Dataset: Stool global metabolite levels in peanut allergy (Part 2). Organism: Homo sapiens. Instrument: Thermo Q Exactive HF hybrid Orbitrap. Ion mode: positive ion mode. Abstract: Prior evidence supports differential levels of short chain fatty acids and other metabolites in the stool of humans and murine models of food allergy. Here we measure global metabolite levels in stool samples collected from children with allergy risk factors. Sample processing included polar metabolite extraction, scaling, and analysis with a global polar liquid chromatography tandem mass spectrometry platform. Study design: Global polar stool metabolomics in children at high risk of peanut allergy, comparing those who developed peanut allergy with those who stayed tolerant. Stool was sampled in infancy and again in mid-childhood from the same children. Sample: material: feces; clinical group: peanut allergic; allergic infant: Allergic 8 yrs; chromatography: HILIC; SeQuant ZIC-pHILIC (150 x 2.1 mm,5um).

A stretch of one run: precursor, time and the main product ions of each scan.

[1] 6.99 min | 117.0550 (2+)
53.040 = 15; 57.034 = 17; 58.929 = 15; 61.242 = 9; 69.034 = 100; 70.066 = 17;
71.050 = 77; 72.442 = 12; 73.029 = 93; 76.465 = 11; 77.811 = 11; 77.933 = 16;
78.302 = 11; 78.709 = 13; 78.737 = 11; 78.781 = 12; 81.034 = 20; 82.275 = 11;
82.300 = 13; 90.755 = 11; 96.216 = 13; 98.641 = 11; 99.045 = 54; 107.866 = 20;
109.558 = 11; 117.055 = 17; 131.912 = 13

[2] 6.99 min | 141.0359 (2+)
54.035 = 3; 68.050 = 6; 95.061 = 100; 96.069 = 89; 97.076 = 6; 123.056 = 13

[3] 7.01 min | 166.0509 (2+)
103.055 = 12; 120.081 = 100; 131.049 = 3

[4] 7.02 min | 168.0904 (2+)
93.070 = 3; 103.055 = 16; 104.058 = 5; 105.061 = 13; 109.053 = 4; 112.040 = 4;
120.081 = 100; 121.084 = 28; 122.061 = 5; 122.088 = 80; 133.055 = 4; 140.070 = 5;
150.055 = 5; 151.065 = 4; 168.091 = 15

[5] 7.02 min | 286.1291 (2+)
55.055 = 28; 56.050 = 14; 58.066 = 9; 59.050 = 4; 70.066 = 38; 80.050 = 7;
83.050 = 4; 86.061 = 4; 101.060 = 12; 116.071 = 55; 122.060 = 4; 127.039 = 35;
142.086 = 11; 143.082 = 25; 156.081 = 8; 160.097 = 100; 162.091 = 4; 171.076 = 42;
173.092 = 4; 176.107 = 23; 180.102 = 7; 186.091 = 18; 192.103 = 16; 199.108 = 47;
204.102 = 34; 210.112 = 11; 222.113 = 34; 238.107 = 11; 240.123 = 20; 250.106 = 11;
268.117 = 15

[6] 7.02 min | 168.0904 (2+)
103.055 = 19; 104.058 = 5; 105.061 = 12; 109.053 = 5; 112.040 = 3; 120.081 = 100;
121.085 = 27; 122.061 = 5; 122.088 = 82; 133.055 = 6; 140.071 = 5; 150.055 = 4;
168.090 = 17

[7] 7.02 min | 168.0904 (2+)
103.055 = 17; 104.058 = 5; 105.061 = 14; 120.081 = 100; 121.085 = 25; 122.060 = 3;
122.088 = 76; 133.056 = 4; 140.034 = 3; 140.071 = 4; 150.055 = 3; 168.091 = 16

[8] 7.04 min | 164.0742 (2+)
60.045 = 9; 61.012 = 36; 69.034 = 3; 70.066 = 87; 87.027 = 9; 88.040 = 8;
100.025 = 8; 104.071 = 7; 116.071 = 37; 118.069 = 86; 122.081 = 8; 133.032 = 100;
146.081 = 24; 164.074 = 80

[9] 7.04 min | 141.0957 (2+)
54.035 = 4; 68.050 = 6; 95.061 = 100; 96.069 = 85; 97.077 = 8; 123.055 = 11

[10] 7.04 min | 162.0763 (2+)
56.050 = 30; 74.061 = 67; 78.412 = 3; 78.522 = 4; 82.081 = 3; 84.045 = 35;
85.029 = 3; 85.701 = 3; 85.740 = 3; 85.828 = 3; 85.833 = 3; 86.355 = 4;
94.094 = 3; 98.061 = 12; 102.056 = 45; 103.039 = 9; 116.071 = 16; 120.066 = 100;
120.081 = 13; 121.085 = 19; 126.055 = 24; 144.066 = 41; 144.102 = 5; 159.053 = 3;
162.076 = 12

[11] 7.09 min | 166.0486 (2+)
93.071 = 3; 103.055 = 19; 120.081 = 100; 131.049 = 3

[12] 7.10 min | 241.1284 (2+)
57.034 = 77; 59.050 = 4; 75.045 = 100; 75.981 = 3; 79.318 = 5; 82.880 = 3;
87.045 = 13; 93.055 = 19; 101.060 = 13; 113.060 = 3; 119.071 = 22; 129.055 = 4;
131.071 = 62; 149.081 = 55; 167.091 = 12; 223.114 = 8; 241.125 = 53

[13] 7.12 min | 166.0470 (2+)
103.055 = 16; 120.081 = 100; 131.049 = 3

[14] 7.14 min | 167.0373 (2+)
57.034 = 4; 65.006 = 4; 103.040 = 10; 103.055 = 3; 104.058 = 16; 120.081 = 14;
121.032 = 8; 121.085 = 100; 132.053 = 4

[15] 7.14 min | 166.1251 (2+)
93.071 = 3; 103.055 = 20; 120.081 = 100; 131.049 = 3

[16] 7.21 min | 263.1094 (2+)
75.478 = 1; 75.520 = 1; 77.938 = 1; 78.811 = 1; 78.826 = 1; 78.841 = 1;
82.354 = 1; 82.370 = 1; 86.117 = 1; 86.141 = 1; 86.158 = 1; 86.360 = 1;
94.563 = 1; 96.218 = 1; 107.875 = 1; 130.065 = 1; 181.327 = 1; 182.126 = 1;
192.110 = 1; 210.122 = 1; 228.131 = 4; 235.129 = 1; 245.094 = 2; 245.122 = 1;
263.110 = 100

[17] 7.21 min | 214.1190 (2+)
55.055 = 13; 58.066 = 2; 58.608 = 1; 58.928 = 2; 59.050 = 1; 70.066 = 2;
70.685 = 2; 72.082 = 2; 75.213 = 1; 77.932 = 2; 78.395 = 1; 78.523 = 1;
82.066 = 23; 94.009 = 2; 94.066 = 2; 96.210 = 2; 98.097 = 5; 101.060 = 3;
103.909 = 1; 107.864 = 2; 110.061 = 2; 114.067 = 2; 116.406 = 1; 122.061 = 2;
126.092 = 3; 127.660 = 1; 131.890 = 1; 144.101 = 2; 150.092 = 3; 154.086 = 1;
168.102 = 5; 182.093 = 9; 196.110 = 22; 197.142 = 2; 214.118 = 100; 218.026 = 2

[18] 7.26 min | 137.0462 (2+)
55.019 = 36; 65.006 = 18; 73.029 = 38; 82.041 = 2; 94.041 = 4; 110.036 = 9;
119.017 = 19; 119.036 = 7; 137.046 = 100

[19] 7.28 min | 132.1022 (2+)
86.097 = 100; 132.102 = 5

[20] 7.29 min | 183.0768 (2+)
65.039 = 4; 92.050 = 7; 95.061 = 6; 102.064 = 3; 119.061 = 16; 137.071 = 11;
165.066 = 100; 183.076 = 30

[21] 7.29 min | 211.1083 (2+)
55.055 = 28; 59.050 = 9; 70.029 = 6; 72.369 = 1; 75.548 = 1; 75.633 = 1;
75.700 = 1; 78.796 = 2; 78.842 = 1; 78.868 = 2; 78.895 = 1; 78.904 = 1;
79.026 = 2; 79.054 = 2; 82.511 = 2; 83.050 = 9; 86.114 = 2; 86.354 = 1;
94.507 = 1; 96.045 = 1; 96.215 = 2; 101.060 = 44; 110.060 = 3; 111.056 = 38;
121.768 = 2; 130.948 = 1; 137.069 = 2; 152.743 = 2; 183.076 = 5; 193.061 = 2;
211.107 = 100; 216.476 = 2

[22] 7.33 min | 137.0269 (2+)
55.019 = 100; 65.006 = 45; 73.029 = 93; 110.035 = 5; 119.016 = 54

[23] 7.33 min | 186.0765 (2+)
53.040 = 2; 55.055 = 3; 58.927 = 2; 67.055 = 2; 70.066 = 2; 75.046 = 3;
78.307 = 2; 78.341 = 3; 78.359 = 2; 78.365 = 2; 80.050 = 3; 81.863 = 3;
81.876 = 2; 82.066 = 18; 85.627 = 4; 85.656 = 2; 87.056 = 2; 89.657 = 2;
93.973 = 3; 94.066 = 10; 96.045 = 2; 98.061 = 3; 109.053 = 11; 110.060 = 2;
114.067 = 2; 122.060 = 56; 125.048 = 3; 126.056 = 2; 128.071 = 55; 131.521 = 2;
138.055 = 20; 140.071 = 4; 140.107 = 4; 150.055 = 37; 168.066 = 51; 186.077 = 100

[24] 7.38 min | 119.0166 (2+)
55.019 = 100; 119.016 = 16

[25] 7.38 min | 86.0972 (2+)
64.410 = 2; 69.071 = 5; 71.930 = 2; 75.028 = 3; 78.262 = 3; 78.277 = 2;
78.282 = 4; 78.287 = 2; 78.314 = 2; 78.320 = 4; 78.371 = 2; 81.798 = 3;
81.934 = 2; 86.097 = 100; 89.582 = 3; 98.533 = 3

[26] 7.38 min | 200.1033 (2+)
69.034 = 4; 77.941 = 1; 78.191 = 1; 86.061 = 1; 87.045 = 10; 109.053 = 1;
111.045 = 1; 111.056 = 3; 112.077 = 4; 114.067 = 4; 130.087 = 1; 154.098 = 19;
182.093 = 33; 182.118 = 1; 183.049 = 4; 200.105 = 100

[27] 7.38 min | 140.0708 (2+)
96.045 = 48; 140.071 = 100

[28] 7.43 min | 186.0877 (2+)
72.045 = 3; 80.050 = 6; 82.066 = 7; 87.056 = 11; 94.066 = 6; 96.045 = 3;
109.053 = 17; 110.060 = 5; 115.051 = 3; 122.060 = 77; 125.048 = 5; 128.071 = 15;
138.055 = 30; 140.071 = 3; 140.082 = 6; 150.055 = 23; 158.093 = 5; 168.065 = 41;
186.088 = 100

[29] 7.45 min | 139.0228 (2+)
55.019 = 22; 67.002 = 11; 73.029 = 20; 81.045 = 10; 92.111 = 100; 121.012 = 14

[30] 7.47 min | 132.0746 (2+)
86.097 = 100

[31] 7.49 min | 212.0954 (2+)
58.066 = 4; 59.050 = 1; 72.082 = 3; 88.076 = 1; 90.092 = 3; 123.011 = 3;
166.086 = 1; 168.068 = 1; 194.081 = 2; 212.095 = 100

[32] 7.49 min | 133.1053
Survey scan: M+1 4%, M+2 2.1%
86.097 = 22; 87.100 = 100; 133.106 = 12

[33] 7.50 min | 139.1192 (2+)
55.019 = 8; 67.002 = 3; 73.029 = 7; 81.045 = 3; 92.111 = 100; 121.012 = 4;
139.120 = 6

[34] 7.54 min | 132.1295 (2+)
86.097 = 100

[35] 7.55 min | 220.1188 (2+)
55.055 = 13; 56.050 = 9; 84.082 = 26; 86.060 = 6; 100.076 = 19; 101.060 = 10;
112.076 = 19; 130.087 = 5; 138.092 = 6; 156.102 = 75; 160.097 = 8; 174.113 = 44;
184.097 = 27; 192.123 = 11; 202.108 = 100; 220.118 = 33

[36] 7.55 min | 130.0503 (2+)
56.050 = 6; 84.045 = 100; 84.082 = 3; 130.050 = 22

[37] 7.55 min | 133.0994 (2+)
86.097 = 22; 87.100 = 100

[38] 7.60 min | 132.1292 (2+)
86.097 = 100

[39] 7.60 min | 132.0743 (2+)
86.097 = 100

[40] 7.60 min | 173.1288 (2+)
86.097 = 100; 132.102 = 49
